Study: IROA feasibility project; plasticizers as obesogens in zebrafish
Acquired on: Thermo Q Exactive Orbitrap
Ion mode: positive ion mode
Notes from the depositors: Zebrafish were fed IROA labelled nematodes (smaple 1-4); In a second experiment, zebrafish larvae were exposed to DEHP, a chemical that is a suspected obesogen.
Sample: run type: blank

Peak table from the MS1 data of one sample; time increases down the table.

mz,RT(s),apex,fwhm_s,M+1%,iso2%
321.239,888,1.8e4,12,-,-
213.185,888,4.2e4,4,20,-
271.226,889,2.9e4,3,-,-
856.207,889,1.9e4,19,-,-
129.091,889,1.7e4,17,-,-
494.172,889,4.7e4,2,-,-
83.080,889,3.5e4,59,-,-
90.507,889,3.1e4,3,-,-
501.087,889,2.6e4,3,46,-
281.049,889,2.1e4,2,-,-
496.170,889,1.6e4,2,-,-
303.252,890,7.0e4,3,20,-
508.188,890,5.7e4,3,45,27
224.063,890,5.2e4,2,-,-
187.169,890,3.1e4,9,-,-
225.059,890,2.6e4,3,-,-
168.054,890,2.0e4,3,-,-
495.169,890,1.7e4,3,-,-
73.044,890,1.6e4,6,-,-
285.242,890,3.5e4,4,-,-
342.269,890,2.7e4,3,-,-
191.071,890,2.2e4,2,-,-
71.085,890,2.1e4,3,-,-
319.282,890,1.2e5,3,24,-
341.265,891,1.3e5,3,-,-
209.190,891,2.9e4,7,-,-
90.507,891,3.7e4,5,-,-
119.086,891,1.9e4,4,-,-
853.244,891,2.1e4,24,-,-
81.520,892,8.3e4,3,-,-
71.085,892,2.5e4,1,-,-
210.221,892,4.4e4,3,-,-
85.101,892,3.3e4,33,-,-
169.195,892,2.3e4,3,-,-
400.309,892,4.2e4,5,-,-
195.122,892,1.8e4,11,-,-
452.355,893,1.8e4,9,-,-
851.252,893,4.1e4,29,83,-
344.225,893,2.3e4,3,-,-
366.206,893,1.9e4,2,41,-
